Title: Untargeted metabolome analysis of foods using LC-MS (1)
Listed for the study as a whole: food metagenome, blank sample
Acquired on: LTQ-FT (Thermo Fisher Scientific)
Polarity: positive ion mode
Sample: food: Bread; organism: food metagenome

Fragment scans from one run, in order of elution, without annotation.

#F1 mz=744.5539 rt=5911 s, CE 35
477.509:1 603.608:100 726.377:1 727.404:1

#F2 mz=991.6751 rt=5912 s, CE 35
419.380:2 478.417:40 496.318:100 510.361:10 620.300:2 679.298:23 711.570:2 879.878:1 932.404:1

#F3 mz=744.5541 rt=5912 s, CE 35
421.975:1 482.385:2 603.584:100 727.519:3

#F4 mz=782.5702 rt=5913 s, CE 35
264.055:60 340.319:59 477.102:89 502.382:70 688.779:100 697.738:66 716.008:68 725.552:97 751.401:52 765.495:40

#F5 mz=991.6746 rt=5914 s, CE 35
308.047:1 478.426:31 496.264:100 497.149:2 510.238:7 532.473:1 679.347:25 817.153:1 932.577:4

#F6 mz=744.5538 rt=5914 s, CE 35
341.656:2 388.435:1 587.369:1 589.683:2 603.520:100 727.630:2

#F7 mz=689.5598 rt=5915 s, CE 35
433.289:8 464.247:15 489.148:8 510.063:8 524.667:8 567.378:11 568.206:85 592.694:10 671.820:100 672.423:30

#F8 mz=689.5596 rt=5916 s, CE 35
327.234:14 434.158:14 496.605:10 567.305:52 568.171:100 579.805:10 622.108:8 643.384:11 671.802:42 672.406:26

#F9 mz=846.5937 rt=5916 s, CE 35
375.433:24 380.216:48 496.416:27 564.987:22 595.219:39 648.844:57 691.477:100 743.287:26 769.691:63 829.535:37

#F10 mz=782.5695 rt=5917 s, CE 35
262.206:100 263.070:25 321.397:15 323.230:15 500.365:21 647.295:28 676.819:19 697.491:14 715.700:16 765.659:30

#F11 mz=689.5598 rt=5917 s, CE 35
464.221:8 496.197:7 567.183:19 568.277:73 585.262:5 601.643:6 622.143:5 653.366:9 671.471:81 672.314:100

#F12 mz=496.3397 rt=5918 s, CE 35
183.980:69 185.080:21 186.060:13 389.351:2 438.176:1 461.504:1 478.734:5 479.436:29 480.462:100

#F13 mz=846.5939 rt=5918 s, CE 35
476.967:46 516.275:28 520.386:40 521.390:32 551.298:32 638.006:100 743.309:52 778.861:52 793.444:41 829.508:35

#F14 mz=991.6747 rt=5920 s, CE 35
478.421:39 479.544:9 496.268:100 497.384:33 510.315:6 551.597:3 679.357:12 680.112:9 684.686:2 713.036:4

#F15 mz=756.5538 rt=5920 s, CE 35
263.133:59 393.388:41 478.560:55 500.331:82 604.552:42 613.686:89 614.470:52 615.755:39 702.870:43 738.805:100

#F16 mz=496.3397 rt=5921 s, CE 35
183.998:95 478.395:100

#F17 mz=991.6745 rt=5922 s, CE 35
478.395:32 479.401:10 496.349:100 497.334:31 510.333:10 511.422:2 679.444:12 680.559:5 932.871:2

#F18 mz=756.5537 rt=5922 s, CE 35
303.071:48 335.236:71 494.325:83 496.288:82 500.657:46 557.716:51 573.706:100 579.824:57 640.619:56 675.596:64

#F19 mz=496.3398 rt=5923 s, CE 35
183.970:87 478.410:100 479.093:1

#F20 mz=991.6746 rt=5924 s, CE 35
478.440:27 479.350:10 496.339:100 497.421:29 510.268:8 620.213:3 621.055:3 679.384:12 680.308:8 932.876:3

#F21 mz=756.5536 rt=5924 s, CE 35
262.160:100 354.183:94 357.667:46 478.545:61 505.223:30 561.562:55 575.569:32 614.568:63 615.658:68 746.740:48

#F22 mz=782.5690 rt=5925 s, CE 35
262.260:100 313.237:20 330.057:24 331.120:42 389.916:19 522.556:21 694.556:26 719.049:20 765.430:25 773.095:73

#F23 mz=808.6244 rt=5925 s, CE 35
419.432:8 496.405:100

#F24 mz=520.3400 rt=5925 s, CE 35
184.111:15 271.313:2 421.449:1 460.230:3 461.566:2 489.080:4 502.446:100

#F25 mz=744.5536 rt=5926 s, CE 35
446.284:3 468.477:2 482.582:4 578.582:5 581.981:2 603.733:20 604.621:100 678.482:2 728.326:2 728.971:3

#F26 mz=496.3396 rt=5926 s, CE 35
184.001:100 185.097:9 478.430:88 479.397:51

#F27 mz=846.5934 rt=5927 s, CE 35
372.359:29 405.907:48 496.491:100 518.488:19 553.361:79 603.523:59 696.296:32 786.620:83 800.459:23 827.604:28

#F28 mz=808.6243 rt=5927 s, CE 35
419.400:7 496.382:100

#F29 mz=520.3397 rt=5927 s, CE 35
184.066:16 258.289:2 263.273:1 264.261:2 279.982:2 349.340:1 460.073:1 461.375:2 502.414:100

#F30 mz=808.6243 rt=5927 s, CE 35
419.415:4 420.457:2 478.430:2 496.430:100 497.448:39

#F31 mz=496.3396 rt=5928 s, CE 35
184.007:99 185.085:6 478.422:100 479.461:39

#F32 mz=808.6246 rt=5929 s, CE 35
419.355:5 478.421:1 496.445:100

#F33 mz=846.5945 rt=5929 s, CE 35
426.361:28 520.448:36 553.684:59 694.362:38 778.018:17 787.675:41 805.527:61 807.520:30 810.552:34 828.476:100

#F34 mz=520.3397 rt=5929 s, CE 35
183.919:16 264.225:3 417.759:2 461.480:5 471.362:3 489.126:4 502.453:100 503.764:1 511.801:2

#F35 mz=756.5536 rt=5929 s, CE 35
367.420:15 445.354:45 497.423:19 501.583:37 543.666:17 579.718:17 616.848:24 698.720:17 739.432:100 741.950:30

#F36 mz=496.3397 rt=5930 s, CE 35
184.007:100 185.104:10 478.426:85 479.466:52

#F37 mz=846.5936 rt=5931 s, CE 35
525.878:55 534.438:29 535.625:100 550.343:28 553.828:33 659.261:27 682.552:25 715.276:61 802.484:43 828.537:28

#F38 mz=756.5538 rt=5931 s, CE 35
465.108:44 484.448:71 496.285:62 555.599:51 640.144:62 643.431:61 662.164:54 672.547:49 693.289:53 739.621:100

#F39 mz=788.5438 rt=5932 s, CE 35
352.939:2 355.265:2 577.632:5 603.664:27 604.593:100 613.826:2 635.540:2 729.182:1 753.535:1 771.407:2

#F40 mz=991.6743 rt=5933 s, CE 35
478.301:25 479.525:52 480.394:20 496.345:92 497.367:100 498.394:57 680.325:32 683.480:18 694.559:17 699.453:20

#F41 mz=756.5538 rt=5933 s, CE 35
333.285:28 429.430:100 463.538:64 616.462:25 618.490:43 629.707:29 647.358:37 697.198:34 697.847:30 739.143:50

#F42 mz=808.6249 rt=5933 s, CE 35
419.382:4 420.485:2 496.410:100 497.424:37

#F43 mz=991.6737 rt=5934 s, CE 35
307.996:2 419.187:2 478.428:35 496.287:100 496.963:2 510.241:4 620.299:1 679.180:16 711.436:1 932.499:7

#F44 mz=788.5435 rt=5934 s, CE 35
524.459:3 537.144:2 577.500:6 603.559:52 604.564:100 676.446:1 730.128:1 753.708:1 771.547:5 772.302:2

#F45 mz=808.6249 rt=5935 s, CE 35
419.347:7 420.399:2 437.417:1 496.401:100 497.530:44

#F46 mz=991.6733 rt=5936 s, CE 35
419.076:3 478.569:24 496.377:100 509.775:1 510.485:6 645.601:2 679.349:7 932.363:1

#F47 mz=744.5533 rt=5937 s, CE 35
603.552:100 694.973:1 727.132:7

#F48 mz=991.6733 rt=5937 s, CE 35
478.318:22 479.322:27 480.415:8 496.269:100 497.283:79 498.406:11 510.423:6 679.279:14 680.120:10 697.378:16

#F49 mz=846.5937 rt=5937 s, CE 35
386.280:100 496.384:40 510.736:59 521.796:56 639.453:35 703.545:45 743.326:44 803.083:35

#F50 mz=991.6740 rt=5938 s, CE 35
478.461:34 496.296:100 497.427:1 510.319:9 679.435:13

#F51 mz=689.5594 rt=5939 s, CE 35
355.098:6 395.312:5 477.361:5 558.142:10 567.467:12 568.359:48 569.469:10 585.403:7 671.538:100 672.461:50

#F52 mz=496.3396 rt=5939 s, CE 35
166.197:2 183.995:75 185.008:26 186.117:21 449.144:2 478.681:6 479.650:32 480.432:100 488.555:2 489.213:1

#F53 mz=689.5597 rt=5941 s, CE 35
435.283:18 464.212:13 496.345:21 541.751:15 545.052:19 567.220:21 568.257:89 627.357:29 671.614:100 672.297:31

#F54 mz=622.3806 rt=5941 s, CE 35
487.499:1 569.321:39 587.377:100

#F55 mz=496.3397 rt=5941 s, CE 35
184.035:71 184.994:24 186.092:18 391.437:1 466.502:1 478.311:4 479.458:36 480.480:100

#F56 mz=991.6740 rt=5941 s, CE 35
478.519:25 479.465:9 480.527:13 496.375:100 497.378:73 498.456:16 679.405:9 683.605:11 697.258:13 699.522:32

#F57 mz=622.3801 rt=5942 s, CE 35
313.126:1 569.429:41 587.273:100

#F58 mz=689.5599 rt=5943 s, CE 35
335.252:11 399.739:8 474.576:8 567.194:12 568.299:62 569.464:16 609.899:10 643.311:8 671.440:71 672.312:100

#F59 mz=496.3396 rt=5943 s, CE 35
183.982:95 185.072:44 186.112:14 479.375:100 480.395:100 481.329:1

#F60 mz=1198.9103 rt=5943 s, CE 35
518.121:17 616.405:12 679.204:58 703.398:100 716.702:31 892.398:19 983.391:5

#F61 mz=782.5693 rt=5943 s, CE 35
411.751:50 471.125:34 481.124:35 501.544:100 513.669:26 681.056:16 765.202:23 766.744:57

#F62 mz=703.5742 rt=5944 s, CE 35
364.245:20 463.434:7 496.680:4 517.527:9 525.905:11 533.668:4 561.587:5 567.019:7 685.004:15 685.618:100

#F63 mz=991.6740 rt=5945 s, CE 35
478.450:32 479.430:7 496.300:100 497.407:35 510.546:2 511.443:4 679.280:16 699.807:1 837.931:1 933.496:2

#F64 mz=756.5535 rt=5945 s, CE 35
198.905:88 484.549:39 493.515:37 575.405:55 579.839:45 613.590:57 614.678:96 615.492:100 655.343:40 657.185:54

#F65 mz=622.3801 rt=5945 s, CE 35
413.307:1 487.334:2 569.328:36 587.323:100 587.971:2 604.763:2

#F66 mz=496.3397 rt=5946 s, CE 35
183.979:85 478.483:100

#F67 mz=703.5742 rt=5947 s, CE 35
308.840:3 392.949:7 447.322:10 563.487:22 615.980:5 632.258:4 661.494:4 685.392:100 686.545:48 687.602:8

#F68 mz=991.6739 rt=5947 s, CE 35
478.394:41 479.485:7 496.324:100 497.422:22 510.482:2 511.400:3 679.357:16 680.467:3 697.101:2 932.432:2

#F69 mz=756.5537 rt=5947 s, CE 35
433.155:25 478.349:25 496.501:40 502.693:38 614.520:39 654.534:34 655.486:100 720.829:30 726.502:25 737.700:26

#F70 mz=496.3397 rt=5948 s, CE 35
184.012:73 478.386:100

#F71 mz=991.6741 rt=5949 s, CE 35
478.358:31 479.361:13 496.313:100 497.248:20 510.516:2 679.442:14 680.192:2 932.282:4 933.074:5 933.881:1

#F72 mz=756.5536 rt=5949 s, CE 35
389.199:51 411.378:36 523.526:33 594.595:51 614.555:65 615.656:45 640.522:31 654.970:100 657.833:35 738.289:81

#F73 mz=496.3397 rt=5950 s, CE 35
184.063:84 478.406:100

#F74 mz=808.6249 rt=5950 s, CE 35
419.336:5 496.478:100

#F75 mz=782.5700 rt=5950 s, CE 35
262.212:100 414.450:61 450.845:59 452.379:87 469.510:95 470.284:84 493.512:55 623.412:63 664.630:48 738.266:48

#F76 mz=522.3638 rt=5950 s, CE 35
184.170:1 313.220:2 331.370:2 463.404:1 469.149:1 487.195:100 487.893:2 501.544:2 503.739:6 504.905:13

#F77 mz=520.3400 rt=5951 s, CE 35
184.089:14 369.213:1 460.770:1 461.486:3 471.206:2 489.048:4 502.508:100

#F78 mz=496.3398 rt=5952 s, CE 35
184.065:86 185.021:16 478.454:41 479.502:100

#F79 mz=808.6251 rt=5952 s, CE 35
419.424:4 496.481:100

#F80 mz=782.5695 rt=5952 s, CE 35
463.048:64 469.472:45 470.506:51 502.516:39 551.940:60 593.441:71 655.070:100 681.236:62 726.805:20

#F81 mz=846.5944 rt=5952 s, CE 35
262.130:58 441.208:80 510.378:100 607.533:78 663.742:98 693.644:53

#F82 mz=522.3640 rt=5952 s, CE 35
481.094:1 487.331:100 503.361:4 504.299:7 505.114:6

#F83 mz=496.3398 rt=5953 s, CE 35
166.142:1 184.045:100 185.058:19 478.366:39 479.410:100

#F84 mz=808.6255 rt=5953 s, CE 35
419.400:7 437.426:1 478.379:1 496.395:100

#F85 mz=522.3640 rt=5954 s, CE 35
469.162:1 487.274:100 503.598:4 504.550:8 505.183:2

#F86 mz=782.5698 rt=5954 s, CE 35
262.082:100 412.988:21 426.453:14 469.376:63 577.501:10 587.419:13 597.042:13 619.703:8 675.215:8 745.913:37

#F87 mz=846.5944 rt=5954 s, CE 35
440.362:80 500.349:100 502.425:36 518.233:49 592.195:92 669.207:52 679.122:72 729.752:61 753.033:37 761.477:53

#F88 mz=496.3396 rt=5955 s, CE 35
183.992:88 185.123:5 478.393:100 479.390:29

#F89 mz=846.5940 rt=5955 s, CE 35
347.127:83 535.202:100 537.537:56 608.106:13 655.799:17 829.590:27

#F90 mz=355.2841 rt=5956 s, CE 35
135.174:4 154.956:3 245.297:35 263.250:91 267.165:3 281.168:21 313.133:4 314.094:4 319.182:6 337.284:100

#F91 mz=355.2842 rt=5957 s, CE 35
160.968:5 163.197:3 189.106:3 245.303:42 247.143:5 263.245:82 265.311:12 281.173:17 319.367:3 337.330:100

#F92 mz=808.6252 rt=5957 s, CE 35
419.396:4 420.406:2 496.443:100 497.553:37

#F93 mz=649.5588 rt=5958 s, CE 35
311.323:13 323.232:13 351.278:7 369.400:39 392.385:7 481.235:9 575.570:100 576.206:7 593.352:8 631.598:21

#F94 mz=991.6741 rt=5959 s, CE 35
290.160:1 419.279:3 478.516:46 496.275:100 497.311:3 510.260:8 620.417:2 679.462:15 681.548:2 932.276:4

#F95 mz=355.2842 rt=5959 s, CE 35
105.870:6 210.916:4 224.928:4 245.150:44 246.992:6 263.145:78 265.176:12 281.148:16 313.318:12 337.299:100

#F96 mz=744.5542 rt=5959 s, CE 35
477.269:1 547.262:1 603.617:100 727.314:1

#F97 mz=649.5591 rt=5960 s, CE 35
263.260:6 293.270:10 311.303:8 323.249:13 351.229:12 369.374:29 575.562:100 593.149:24 614.063:6 631.440:10

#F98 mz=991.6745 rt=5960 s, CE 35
419.358:2 478.414:41 496.360:100 510.252:5 679.365:18 932.272:2

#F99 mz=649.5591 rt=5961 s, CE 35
351.127:24 369.401:30 381.123:9 493.272:7 575.667:100 585.433:11 593.400:25 605.673:11 618.343:8 631.703:32

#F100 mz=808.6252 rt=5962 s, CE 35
419.346:4 420.443:2 478.557:1 496.424:100 497.450:36

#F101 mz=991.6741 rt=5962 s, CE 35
478.473:41 496.346:100 497.529:2 510.303:5 581.274:1 620.272:1 679.319:17 932.600:2

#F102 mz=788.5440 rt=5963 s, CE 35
308.178:1 602.982:11 603.656:100 771.210:1

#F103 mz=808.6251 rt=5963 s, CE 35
419.423:5 496.434:100 497.403:29

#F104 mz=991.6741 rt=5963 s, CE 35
478.472:23 479.457:29 496.292:93 497.372:100 498.318:28 680.467:24 713.551:12 715.027:11 934.738:10 975.571:10

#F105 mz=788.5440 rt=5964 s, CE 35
603.530:100

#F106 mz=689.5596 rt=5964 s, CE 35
409.813:12 492.505:31 515.874:17 567.350:16 568.174:40 587.416:23 589.749:17 636.820:11 654.451:13 671.747:100

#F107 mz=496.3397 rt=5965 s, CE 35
184.044:88 185.058:33 186.082:20 272.216:1 372.106:2 435.060:1 439.340:1 478.379:5 479.432:62 480.459:100

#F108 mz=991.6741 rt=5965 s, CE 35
479.446:22 496.296:100 497.405:82 498.465:9 511.511:4 679.354:12 680.337:19 683.589:5 697.543:7 713.470:9

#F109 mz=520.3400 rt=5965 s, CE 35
184.115:12 461.205:7 471.519:1 489.410:2 502.383:100 504.047:2

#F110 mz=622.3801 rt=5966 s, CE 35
487.318:2 569.415:15 587.304:100 604.764:1

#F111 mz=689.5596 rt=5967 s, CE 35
234.870:9 338.226:5 491.426:18 492.560:43 568.310:100 601.673:6 615.388:11 671.592:30 672.233:10

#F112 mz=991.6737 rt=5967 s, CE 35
478.458:24 479.560:26 496.276:73 497.280:100 498.394:14 679.577:7 680.559:6 681.621:4 697.345:10 933.723:5

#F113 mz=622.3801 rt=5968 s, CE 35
184.037:1 331.143:1 487.171:4 564.835:2 569.419:9 586.825:21 587.448:100 604.610:2

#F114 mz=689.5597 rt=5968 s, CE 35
491.444:11 492.522:100 557.093:6 568.175:25 585.393:6 587.281:22 636.551:44 671.515:85 672.165:98 672.771:14

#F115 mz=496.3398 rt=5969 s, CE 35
183.985:99 185.068:43 186.056:19 466.273:2 467.366:2 478.365:3 479.421:94 480.424:100

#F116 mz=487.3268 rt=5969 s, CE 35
174.981:23 231.066:15 313.240:100 313.855:3 369.326:33 387.261:67 413.405:9 423.821:2 440.703:3 469.368:64

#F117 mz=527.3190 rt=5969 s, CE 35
215.111:6 271.065:3 289.141:4 327.264:7 409.287:4 427.417:100 428.363:9 495.198:11 509.330:85 510.391:19

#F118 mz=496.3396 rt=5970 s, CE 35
184.065:87 478.436:100
